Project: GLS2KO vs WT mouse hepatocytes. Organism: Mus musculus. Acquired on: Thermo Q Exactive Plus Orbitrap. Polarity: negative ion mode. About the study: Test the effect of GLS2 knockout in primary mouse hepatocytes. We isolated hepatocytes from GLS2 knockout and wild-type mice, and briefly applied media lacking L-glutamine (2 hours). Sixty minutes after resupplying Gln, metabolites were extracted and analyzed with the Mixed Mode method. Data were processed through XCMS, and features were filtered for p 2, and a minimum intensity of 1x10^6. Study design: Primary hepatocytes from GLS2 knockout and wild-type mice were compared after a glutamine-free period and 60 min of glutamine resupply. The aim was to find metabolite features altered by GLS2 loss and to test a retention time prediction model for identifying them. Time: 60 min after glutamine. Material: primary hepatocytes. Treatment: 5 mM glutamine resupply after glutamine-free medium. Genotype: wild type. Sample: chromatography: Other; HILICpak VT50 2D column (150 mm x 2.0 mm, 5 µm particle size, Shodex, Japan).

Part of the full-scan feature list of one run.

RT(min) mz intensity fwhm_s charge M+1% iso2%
0.10 127.0510 5.4e5 4 - - -
0.69 126.7588 3.8e5 11 - - -
0.94 126.7588 4.6e5 7 - - -
0.97 127.0511 4.2e5 4 - - -
1.28 371.9333 6.1e6 81 - - -
1.28 327.9069 5.2e5 81 - - -
1.38 126.9050 1.4e8 13 - - -
1.38 850.5668 3.6e5 5 1 44 12
1.42 802.5649 6.2e5 7 1 46 10
1.42 127.0514 6.0e5 6 - - -
1.47 98.9491 1.2e7 14 - - -
1.47 100.9461 3.8e6 14 - - -
1.47 174.0772 1.1e6 94 - - -
1.50 126.7587 7.1e5 6 - - -
1.54 172.0981 1.2e6 4 1 8 -
1.54 540.3319 7.4e5 4 1 24 -
1.54 114.9364 3.7e5 4 - - -
1.56 194.8926 3.5e5 4 - - -
1.59 128.9597 1.3e7 4 1 2 8
1.59 280.9086 2.2e6 4 1 3 15
1.59 348.8964 2.0e6 4 1 5 13
1.59 196.9472 1.5e6 4 - - -
1.59 364.8705 1.2e6 4 - - -
1.59 432.8579 8.9e5 4 - - -
1.59 296.8827 7.6e5 4 - - -
1.59 500.8448 7.6e5 4 - - -
1.59 516.8186 5.8e5 4 - - -
1.59 584.8073 3.8e5 4 - - -
1.59 448.8318 3.7e5 4 - - -
1.59 212.9213 3.4e5 4 - - -
1.60 264.9345 3.5e6 5 1 3 7
1.60 416.8840 1.2e6 4 1 5 11
1.60 484.8711 1.1e6 4 1 6 9
1.60 568.8337 4.5e5 4 - - -
1.62 332.9223 2.6e6 7 1 4 8
1.62 552.8578 5.5e5 5 1 8 12
1.63 112.9857 7.7e7 18 1 2 1
1.63 468.8972 2.5e6 10 1 7 6
1.63 400.9099 2.3e6 11 1 5 5
1.63 620.8484 4.0e5 5 1 10 13
1.65 536.8839 2.1e6 10 1 7 5
1.65 604.8724 1.4e6 10 1 9 5
1.65 672.8610 7.8e5 10 1 11 8
1.65 740.8496 6.7e5 10 1 12 8
1.65 808.8382 4.5e5 9 1 18 -
1.66 248.9605 1.7e7 13 1 4 1
1.66 316.9483 1.3e7 12 - - -
1.66 180.9732 7.7e6 15 1 3 1
1.66 384.9359 7.5e6 11 1 7 2
1.66 452.9232 5.8e6 11 - - -
1.66 520.9101 3.7e6 11 - - -
1.66 588.8986 2.6e6 11 1 8 3
1.67 113.1083 6.5e5 11 - - -
1.72 317.9516 7.1e5 12 - - -
1.73 656.8872 1.3e6 11 - - -
1.73 724.8760 9.0e5 11 1 12 4
1.73 792.8645 5.3e5 11 1 16 5
1.73 453.9267 4.0e5 10 - - -
2.03 112.8629 3.6e5 12 - - -
2.05 194.8925 2.5e6 13 1 1 -
2.05 380.7145 1.3e6 15 - - -
2.12 276.7994 7.0e5 11 - - -
2.16 75.0088 6.7e5 25 - - -
2.16 485.2828 5.1e5 3 1 31 -
2.18 182.9887 6.9e5 4 1 2 -
2.42 98.9491 1.6e6 22 - - -
2.42 100.9461 5.1e5 21 - - -
2.43 75.0088 7.2e5 15 - - -
3.01 724.8760 3.6e5 59 1 11 -
4.18 172.0980 4.8e5 143 - - -
4.35 127.0511 3.5e5 5 - - -
4.38 248.9605 7.0e5 32 - - -
4.48 129.9757 5.5e5 13 - - -
4.50 146.9660 3.9e5 8 - - -
4.51 126.9050 4.5e7 80 - - -
4.51 211.8827 1.1e6 13 - - -
4.51 327.9069 9.1e5 18 1 3 -
4.51 100.9461 6.4e5 55 - - -
4.57 75.0088 1.2e6 70 - - -
4.59 127.0509 3.7e5 5 - - -
4.80 127.0509 5.0e5 5 - - -
4.80 126.7588 4.7e5 5 - - -
4.95 127.0513 3.6e5 4 - - -
5.03 126.7589 3.6e5 4 - - -
5.09 127.0509 5.6e5 8 - - -
5.12 371.9333 2.3e6 57 1 5 -
5.12 127.0514 4.7e5 4 - - -
5.14 126.7589 6.4e5 4 - - -
5.15 174.0772 7.0e5 67 - - -
5.22 276.7994 6.9e6 18 - - -
5.22 75.0088 2.2e6 23 - - -
5.22 194.8925 9.4e5 60 - - -
5.22 103.0401 8.3e5 16 1 4 -
5.22 182.9887 4.8e5 23 - - -
5.22 85.0044 4.1e5 253 - - -
5.22 306.9687 3.5e5 10 - - -
5.24 126.9050 6.9e7 41 - - -
5.24 98.9491 4.5e6 18 - - -
5.24 100.9461 1.5e6 18 - - -
5.24 172.0980 9.4e5 42 - - -
5.24 248.8434 9.0e5 16 - - -
5.24 114.9363 3.7e5 22 - - -
5.24 130.0872 3.5e5 18 1 9 -
5.24 102.0561 3.5e5 66 1 4 -
5.28 127.0510 5.3e5 4 - - -
5.28 126.7591 3.6e5 4 - - -
5.28 179.0562 3.6e5 13 - - -
5.31 126.7587 3.7e5 3 - - -
5.32 292.7734 6.4e5 3 - - -
5.35 196.9471 4.2e5 25 1 3 7
5.40 296.8825 3.6e6 18 1 4 1
5.40 380.8442 2.3e6 18 1 5 -
5.40 464.8054 1.1e6 18 - - -
5.40 548.7659 9.1e5 18 1 6 38
5.40 280.9084 8.5e5 25 1 4 12
5.40 364.8703 6.4e5 21 1 5 -
5.40 632.7303 4.2e5 17 1 8 45
5.40 466.8034 3.7e5 18 - - -
5.40 448.8316 3.5e5 20 1 6 22
5.46 128.9595 2.6e7 20 1 2 8
5.46 212.9210 1.3e6 18 - - -
5.46 298.8806 8.3e5 18 - - -
5.46 382.8423 6.7e5 18 - - -
5.69 89.0244 3.3e6 12 1 2 1
5.79 103.0401 5.3e6 13 1 4 1
5.89 210.8665 5.4e5 58 1 1 6
6.03 80.9169 4.4e5 6 - - -
6.03 78.9189 3.8e5 6 - - -
6.14 126.9050 3.4e7 24 - - -
6.24 98.9491 1.4e6 22 - - -
6.24 174.0772 6.2e5 38 1 8 -
6.26 126.9050 4.1e7 7 - - -
6.26 292.7733 9.9e5 15 - - -
6.26 380.7145 9.2e5 17 - - -
6.26 182.9886 4.8e5 38 1 2 -
6.26 100.9461 4.5e5 22 - - -
6.27 371.9333 3.9e5 12 1 5 -
6.27 276.7993 3.5e5 4 - - -
6.29 194.8925 7.0e5 8 1 1 -
6.30 332.9222 6.3e5 4 1 5 5
6.30 468.8971 6.1e5 6 1 7 5
6.30 400.9099 5.2e5 6 1 5 7
6.30 264.9344 4.8e5 4 1 5 8
6.32 536.8838 4.3e5 5 1 8 6
6.33 112.8628 4.6e5 5 - - -
6.36 248.9605 1.8e7 10 1 5 1
6.36 316.9482 1.5e7 10 1 6 2
6.36 384.9358 9.4e6 10 1 6 2
6.36 452.9231 7.7e6 10 1 8 2
6.36 520.9100 5.6e6 9 1 7 3
6.36 588.8985 4.4e6 9 1 9 3
6.36 656.8870 2.5e6 9 1 9 3
6.36 724.8756 2.2e6 9 1 11 3
6.36 792.8644 1.6e6 9 1 13 3
6.36 860.8530 7.7e5 9 1 15 4
6.36 113.1083 5.7e5 9 - - -
6.36 758.8715 5.4e5 9 1 18 -
6.36 826.8576 4.5e5 8 1 14 -
6.38 928.8385 4.9e5 9 1 15 -
6.40 112.9857 9.1e7 12 1 2 1
6.40 180.9731 8.5e6 10 1 3 -
6.46 305.0791 2.2e6 4 1 9 4
6.46 373.0668 8.6e5 3 1 10 5
6.46 441.0542 5.7e5 3 1 11 -
6.46 191.9950 4.1e5 3 - - -
6.48 238.9318 1.6e6 4 1 3 32
6.48 306.9193 1.5e6 3 - - -
6.48 374.9070 5.9e5 3 - - -
6.48 308.9164 4.0e5 3 - - -
6.48 442.8945 3.7e5 3 - - -
6.49 296.8905 6.9e5 3 - - -
6.49 228.9030 6.5e5 4 - - -
6.49 170.9444 6.4e5 4 - - -
6.49 286.8616 4.5e5 3 - - -
6.49 288.8586 4.4e5 3 - - -
6.49 298.8876 4.2e5 3 - - -
6.49 230.9000 3.5e5 4 - - -
6.50 237.0916 1.8e7 4 1 8 4
6.50 102.9569 1.5e7 41 - - -
6.50 98.9491 6.9e6 35 - - -
6.50 295.0503 4.1e6 4 1 6 32
6.50 124.0075 3.7e6 7 1 2 4
6.50 70.9461 3.5e6 3 - - -
6.50 100.9461 2.2e6 35 - - -
6.50 353.0092 9.2e5 3 1 7 62
6.50 181.9662 7.0e5 4 - - -
6.50 410.9680 5.0e5 4 1 12 95
6.50 160.0616 4.5e5 3 - - -
6.50 116.0354 4.5e5 23 - - -
6.50 80.9749 3.9e5 3 - - -
6.50 126.7589 3.9e5 3 - - -
6.50 470.9232 3.5e5 4 - - -
6.56 94.9251 3.2e7 23 - - -
6.56 96.9221 5.5e6 23 - - -
6.56 152.8837 4.7e6 22 - - -
6.56 150.8866 4.6e6 22 - - -
6.56 208.8454 2.2e6 23 - - -
6.56 154.8808 1.6e6 22 - - -
6.56 212.8395 1.4e6 23 - - -
6.56 119.9761 1.3e6 14 1 2 4
6.58 92.9280 4.8e7 23 - - -
6.58 268.8009 6.6e6 23 - - -
6.58 266.8039 4.1e6 23 - - -
6.58 270.7979 4.0e6 27 - - -
6.58 210.8424 2.8e6 23 - - -
6.58 326.7599 2.4e6 23 - - -
6.58 328.7570 1.7e6 23 - - -
6.58 272.7950 1.3e6 23 - - -
6.58 324.7629 1.2e6 22 - - -
6.58 384.7187 1.1e6 23 - - -
6.58 386.7158 9.5e5 27 - - -
6.58 444.6744 8.7e5 27 - - -
6.58 330.7540 7.3e5 23 - - -
6.58 80.9749 5.6e5 16 - - -
6.58 388.7129 5.0e5 27 - - -
6.58 446.6714 5.0e5 27 - - -
6.58 122.9758 3.9e5 10 - - -
6.58 382.7217 3.9e5 27 - - -
6.68 70.9461 4.0e6 26 - - -
6.68 72.9431 3.5e6 28 - - -
6.68 502.6326 7.2e5 27 1 9 69
6.68 442.6774 7.0e5 27 - - -
6.68 74.9402 6.6e5 10 - - -
6.68 500.6356 5.1e5 27 - - -
6.68 560.5927 4.8e5 27 1 7 -
6.75 105.0193 3.7e5 6 - - -
6.79 620.5498 4.8e5 22 1 20 -
6.79 618.5528 4.1e5 25 1 46 -
6.79 678.5100 3.4e5 26 - - -
6.81 288.7785 9.9e5 24 - - -
6.81 128.0353 5.7e5 27 - - -
6.81 105.0193 5.1e5 11 1 2 -
6.81 80.9749 4.3e5 6 - - -
6.81 562.5897 4.2e5 27 - - -
6.84 96.9698 4.5e5 22 - - -
6.87 127.0511 5.3e5 3 - - -
6.91 104.9539 5.2e6 41 - - -
6.91 75.0088 2.8e6 26 1 2 -
6.91 218.8742 5.6e5 26 - - -
6.91 220.8712 4.9e5 26 - - -
6.91 144.0666 3.4e5 27 - - -
6.92 74.9405 3.5e5 4 - - -
6.95 126.7587 5.5e5 4 - - -
7.01 126.9050 7.5e7 36 - - -
7.01 286.8616 7.5e5 14 - - -
7.01 278.8298 7.5e5 19 - - -
7.01 288.8587 6.8e5 13 - - -
7.01 276.8328 5.6e5 18 - - -
7.02 228.9029 8.8e5 17 - - -
7.02 170.9444 7.9e5 21 - - -
7.02 230.9000 5.5e5 17 - - -
7.02 83.0252 5.3e5 10 - - -
7.02 162.8818 4.6e5 10 - - -
7.05 327.9069 1.6e6 7 1 3 -
7.05 341.9226 4.0e5 7 1 8 -
7.07 296.8906 9.8e5 19 1 3 63
7.12 238.9318 1.8e6 23 - - -
7.12 240.9289 5.8e5 21 - - -
7.12 364.8783 4.5e5 16 - - -
7.12 112.8628 3.7e5 4 - - -
7.12 432.8657 3.7e5 14 1 5 57
7.20 248.9605 6.9e6 56 - - -
7.20 306.9194 2.1e6 19 1 4 32
7.20 374.9071 1.3e6 17 1 4 27
7.20 442.8946 9.5e5 13 1 6 29
7.20 510.8815 8.1e5 8 1 7 22
7.20 578.8701 5.2e5 17 1 10 29
7.20 114.9898 4.1e5 54 - - -
7.20 646.8588 3.4e5 14 1 8 23
7.27 112.9857 5.1e7 77 1 2 -
7.27 180.9731 3.8e6 56 1 3 -
7.30 316.9482 5.3e6 56 - - -
7.57 656.8873 5.1e5 46 - - -
7.57 724.8760 3.9e5 40 - - -
7.60 384.9359 2.8e6 58 1 6 2
7.60 452.9232 2.2e6 51 - - -
7.60 113.1087 3.9e5 4 - - -
7.62 520.9101 1.6e6 41 - - -
7.62 588.8986 9.5e5 46 - - -
7.67 112.8628 5.6e5 5 - - -
7.67 113.1084 5.1e5 6 1 3 -
8.08 327.9069 7.7e5 58 - - -
8.40 127.0510 3.8e5 4 - - -
8.42 194.8925 9.3e5 76 - - -
8.64 182.9887 3.6e5 55 1 4 -
8.83 194.8925 1.1e6 163 - - -
8.84 195.0511 8.7e5 22 - - -
8.98 127.0512 5.1e5 7 - - -
9.02 126.7588 3.4e5 7 - - -
9.12 126.7589 3.6e5 5 - - -
9.23 213.0494 2.5e6 40 1 6 -
9.23 281.0368 4.8e5 41 1 8 -
9.39 145.0618 9.4e6 34 1 6 -
9.39 294.9563 6.5e5 18 1 4 -
9.39 128.0353 3.6e5 51 - - -
9.39 313.1132 3.4e5 16 1 10 -
9.45 127.0512 9.0e5 11 - - -
9.46 182.9887 4.9e5 203 - - -
9.47 126.7588 5.2e5 6 - - -
9.68 126.7595 5.0e5 7 - - -
9.84 127.0510 4.5e5 9 - - -
9.92 103.0401 6.4e5 112 - - -
9.92 85.0044 5.4e5 259 - - -
9.95 327.9069 1.5e6 4 1 3 -
9.95 126.7590 7.5e5 4 - - -
9.95 341.9227 3.5e5 4 1 4 -
9.98 126.7589 4.3e5 7 - - -
9.99 175.0249 4.1e5 12 1 6 -
10.08 175.0249 3.8e5 9 - - -
10.09 127.0511 7.5e5 4 - - -
10.30 126.7589 7.0e5 5 - - -
10.37 126.9050 7.1e7 144 - - -
10.37 276.7994 8.3e6 205 - - -
10.46 248.8434 1.2e6 189 - - -
10.46 250.8404 3.4e5 168 - - -
10.53 127.0508 3.9e5 5 - - -
10.59 214.0488 1.3e6 46 1 5 -
10.65 126.7587 5.7e5 7 - - -
10.65 127.0509 5.7e5 6 - - -
10.76 126.7587 4.5e5 5 - - -
10.76 127.0508 3.5e5 5 - - -
10.85 127.0512 3.6e5 3 - - -
10.88 126.9050 7.3e7 39 - - -
10.93 126.7589 5.4e5 11 - - -
10.97 127.0511 4.8e5 6 - - -
10.99 98.9491 5.8e6 126 - - -
11.00 245.0432 3.7e5 28 - - -
11.15 75.0088 3.8e6 125 1 0 -
11.15 100.9461 1.9e6 126 - - -
11.15 127.0513 4.3e5 3 - - -
11.17 127.0512 4.2e5 9 - - -
11.19 126.7588 4.7e5 5 - - -
11.25 126.7588 6.0e5 9 - - -
11.25 127.0508 5.4e5 8 - - -
11.65 127.0514 5.1e5 3 - - -
11.67 85.0044 5.2e5 235 - - -
11.68 126.7587 5.9e5 7 - - -
11.70 127.0509 5.5e5 3 - - -
11.71 126.7595 4.1e5 6 - - -
11.74 127.0512 4.6e5 4 - - -
11.82 126.7594 3.6e5 7 - - -
11.92 75.0088 4.0e6 53 - - -
11.92 174.0884 9.8e5 42 1 7 -
12.02 126.9050 7.7e7 53 - - -
12.02 98.9491 6.9e6 53 - - -
12.02 380.7146 2.5e6 405 - - -
12.02 100.9461 2.3e6 53 - - -
12.02 172.0980 1.1e6 539 - - -
12.02 131.0825 7.0e5 31 - - -
12.02 102.0561 4.6e5 164 - - -
12.09 131.0825 4.8e5 8 - - -
12.15 126.7593 5.8e5 4 - - -
12.18 98.9491 7.4e6 55 - - -
12.18 126.7589 5.9e5 5 - - -
12.28 126.7588 5.6e5 5 - - -
12.39 127.0516 3.6e5 7 - - -
12.40 127.0509 7.3e5 3 - - -
12.40 126.7586 5.5e5 6 - - -
12.41 127.0514 5.9e5 5 - - -
12.63 127.0514 5.5e5 4 - - -
12.72 127.0509 4.9e5 8 - - -
12.72 126.7588 4.8e5 8 - - -
12.99 127.0510 8.2e5 6 - - -
12.99 126.7587 4.7e5 3 - - -
13.10 126.7587 5.0e5 5 - - -
13.15 75.0088 4.5e6 20 1 2 -
13.23 126.7586 3.9e5 3 - - -
13.30 126.7588 3.9e5 3 - - -
13.36 126.7590 5.1e5 3 - - -
13.41 126.7591 4.9e5 3 - - -
13.53 126.7590 4.7e5 4 - - -
13.57 127.0511 7.4e5 7 - - -
13.66 127.0513 6.3e5 3 - - -
13.72 126.9050 8.5e7 209 - - -
13.72 371.9333 7.5e6 320 1 6 -
13.72 98.9491 7.3e6 134 - - -
13.72 100.9461 2.5e6 101 - - -
13.72 102.0561 4.8e5 157 - - -
13.79 126.7588 3.8e5 4 - - -
13.80 182.9887 3.6e5 299 - - -
13.83 75.0088 4.6e6 80 1 2 -
13.85 126.7590 6.1e5 3 - - -
13.85 270.8123 5.0e5 299 - - -
13.86 75.0088 3.6e6 9 - - -
13.86 100.9461 2.4e6 80 - - -
13.93 126.7586 7.4e5 5 - - -
13.95 127.0512 5.4e5 9 - - -
14.10 126.7588 6.7e5 7 - - -
14.18 127.0510 6.8e5 3 - - -
14.23 112.9857 4.1e6 234 - - -
14.34 127.0513 6.8e5 7 - - -
14.37 126.7590 6.3e5 5 - - -
14.43 126.7586 4.4e5 9 - - -
14.53 126.7589 6.0e5 8 - - -
14.53 127.0508 5.6e5 7 - - -
14.74 126.7587 4.6e5 5 - - -
14.82 127.0510 5.0e5 11 - - -
15.04 127.0509 6.0e5 7 - - -
15.11 127.0510 3.8e5 8 - - -
15.26 126.7590 4.1e5 9 - - -
